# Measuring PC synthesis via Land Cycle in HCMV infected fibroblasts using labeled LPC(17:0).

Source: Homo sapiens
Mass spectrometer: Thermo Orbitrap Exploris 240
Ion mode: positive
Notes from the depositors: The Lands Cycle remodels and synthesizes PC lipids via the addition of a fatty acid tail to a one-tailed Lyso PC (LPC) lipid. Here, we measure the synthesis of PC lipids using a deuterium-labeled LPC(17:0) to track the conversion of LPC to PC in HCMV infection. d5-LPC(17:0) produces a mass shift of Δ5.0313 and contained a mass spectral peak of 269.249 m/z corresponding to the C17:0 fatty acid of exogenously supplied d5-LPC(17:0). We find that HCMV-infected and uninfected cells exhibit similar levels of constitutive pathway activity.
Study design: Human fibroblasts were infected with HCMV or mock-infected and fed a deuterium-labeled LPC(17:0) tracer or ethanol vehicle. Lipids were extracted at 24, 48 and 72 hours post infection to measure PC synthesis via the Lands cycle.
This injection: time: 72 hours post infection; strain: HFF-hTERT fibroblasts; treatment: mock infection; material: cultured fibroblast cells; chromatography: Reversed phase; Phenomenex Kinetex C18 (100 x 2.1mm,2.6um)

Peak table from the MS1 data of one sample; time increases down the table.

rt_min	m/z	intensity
0.89	209.1172	8.3e4
1.40	660.5079	6.8e4
1.41	782.4416	4.1e5
1.41	784.4386	2.9e5
1.41	780.4444	2.8e5
1.41	772.5309	2.1e5
1.41	786.4356	1.9e5
1.41	767.5754	1.8e5
1.41	779.4832	1.8e5
1.41	774.5277	1.7e5
1.41	778.4474	1.7e5
1.41	760.6230	1.5e5
1.41	775.4891	1.5e5
1.41	1310.0611	1.5e5
1.41	757.6646	1.5e5
1.41	769.5724	1.4e5
1.41	1306.0674	1.4e5
1.41	765.5784	1.4e5
1.41	430.6965	1.4e5
1.41	432.6935	1.3e5
1.41	956.3170	1.3e5
1.41	960.3112	1.2e5
1.41	548.6107	1.2e5
1.41	898.3580	1.1e5
1.41	666.5250	1.1e5
1.41	256.8207	1.0e5
1.41	764.6172	1.0e5
1.41	209.1172	9.8e4
1.41	372.7380	9.8e4
1.41	755.6676	9.8e4
1.41	664.5278	9.5e4
1.41	840.3997	9.0e4
1.41	490.6522	9.0e4
1.41	788.4324	8.9e4
1.41	604.5724	8.8e4
1.41	754.7063	8.7e4
1.41	1314.0555	8.3e4
1.41	763.5813	8.2e4
1.41	550.6078	8.1e4
1.41	768.5367	8.1e4
1.41	747.7542	8.0e4
1.41	546.6138	8.0e4
1.41	254.8236	7.4e4
1.41	370.7409	6.9e4
1.41	766.6141	6.8e4
1.41	492.6493	6.2e4
1.41	1298.1531	6.1e4
1.41	758.6258	5.6e4
1.41	753.6705	5.3e4
1.41	656.5138	5.2e4
1.41	748.7153	5.1e4
1.41	761.6590	5.0e4
1.41	668.5220	4.3e4
1.43	777.4860	2.1e5
1.43	786.5076	1.8e5
1.43	1308.0643	1.7e5
1.43	770.5336	1.5e5
1.43	762.6200	1.5e5
1.43	958.3139	1.5e5
1.43	794.4215	1.5e5
1.43	914.3321	1.3e5
1.43	488.6551	1.2e5
1.43	954.3199	1.2e5
1.43	900.3552	1.2e5
1.43	781.4802	1.2e5
1.43	606.5693	1.1e5
1.43	1312.0578	1.1e5
1.43	978.2822	1.1e5
1.43	752.7093	1.0e5
1.43	842.3969	1.0e5
1.43	771.5697	1.0e5
1.43	1014.2756	9.9e4
1.43	804.4063	9.8e4
1.43	773.4922	9.2e4
1.43	776.5248	9.1e4
1.43	750.7122	9.0e4
1.43	1320.0442	9.0e4
1.43	608.5664	8.9e4
1.43	1018.2698	8.9e4
1.43	776.5967	8.8e4
1.43	1012.2783	8.7e4
1.43	1304.0719	8.5e4
1.43	838.4027	8.5e4
1.43	779.5557	7.8e4
1.43	740.4570	7.6e4
1.43	860.3678	7.6e4
1.43	912.3350	7.5e4
1.43	610.5635	7.1e4
1.43	782.5881	7.0e4
1.43	962.3083	6.8e4
1.43	1020.2663	6.6e4
1.43	724.4833	6.5e4
1.43	1330.0295	6.5e4
1.43	428.6994	6.4e4
1.43	662.5306	6.3e4
1.43	790.4287	6.0e4
1.43	1306.2135	6.0e4
1.43	1316.1245	5.8e4
1.43	896.3610	5.7e4
1.43	552.6050	4.9e4
1.43	1314.1278	4.9e4
1.43	834.3831	4.6e4
1.43	726.4806	4.3e4
1.44	796.4185	3.0e5
1.44	800.4125	2.9e5
1.44	795.4571	1.9e5
1.44	791.4630	1.8e5
1.44	974.2881	1.8e5
1.44	788.5047	1.8e5
1.44	802.4096	1.6e5
1.44	972.2911	1.6e5
1.44	781.5522	1.5e5
1.44	970.2938	1.4e5
1.44	1324.0381	1.3e5
1.44	780.5910	1.3e5
1.44	1016.2732	1.2e5
1.44	797.4540	1.2e5
1.44	856.3739	1.1e5
1.44	1032.2468	1.1e5
1.44	858.3705	1.1e5
1.44	916.3290	1.0e5
1.44	620.5459	1.0e5
1.44	1034.2435	9.9e4
1.44	918.3262	9.5e4
1.44	792.4989	9.4e4
1.44	1328.0322	9.2e4
1.44	759.6615	9.2e4
1.44	374.7349	7.8e4
1.44	434.6906	7.5e4
1.44	1319.0841	7.3e4
1.44	770.6802	7.3e4
1.44	1150.1602	7.2e4
1.44	771.6415	6.9e4
1.44	1330.1014	6.5e4
1.44	1036.2411	6.5e4
1.44	787.5433	6.5e4
1.44	844.3937	6.4e4
1.44	1311.1685	6.4e4
1.44	626.5373	6.4e4
1.44	768.6833	6.4e4
1.44	678.5046	6.1e4
1.44	1309.1711	5.9e4
1.44	745.7570	5.8e4
1.44	794.4958	5.6e4
1.44	774.5995	5.3e4
1.44	1132.1907	5.3e4
1.44	789.5402	5.0e4
1.44	836.3799	5.0e4
1.44	1317.0850	4.9e4
1.44	766.6862	4.9e4
1.45	798.4155	4.1e5
1.45	793.4602	1.9e5
1.45	785.5464	1.5e5
1.45	811.4313	1.4e5
1.45	807.4370	1.4e5
1.45	622.5431	1.4e5
1.45	1340.0120	1.3e5
1.45	976.2850	1.3e5
1.45	1322.0409	1.3e5
1.45	1342.0098	1.3e5
1.45	1326.0356	1.3e5
1.45	789.4662	1.2e5
1.45	778.5940	1.2e5
1.45	506.6261	1.1e5
1.45	986.2676	1.1e5
1.45	564.5847	1.1e5
1.45	1336.0194	9.6e4
1.45	807.4008	9.4e4
1.45	562.5876	8.2e4
1.45	775.6358	7.0e4
1.45	682.4985	6.8e4
1.45	696.4756	6.7e4
1.45	738.4604	6.6e4
1.45	1148.1643	6.1e4
1.45	1332.0267	5.9e4
1.45	1335.0565	5.9e4
1.45	1337.0547	5.8e4
1.45	1028.2528	5.8e4
1.45	799.4512	5.7e4
1.45	742.7988	5.4e4
1.45	920.3236	5.3e4
1.45	910.3384	5.2e4
1.45	763.7277	5.0e4
1.45	1332.0973	5.0e4
1.45	1152.1577	4.4e4
1.47	814.3894	3.2e5
1.47	809.4341	2.1e5
1.47	990.2621	1.7e5
1.47	988.2648	1.5e5
1.47	810.3954	1.4e5
1.47	783.5494	1.3e5
1.47	624.5404	1.3e5
1.47	802.4815	1.2e5
1.47	992.2591	1.2e5
1.47	790.5017	1.2e5
1.47	930.3061	1.2e5
1.47	932.3030	1.2e5
1.47	1338.0152	1.1e5
1.47	448.6675	1.1e5
1.47	446.6705	1.0e5
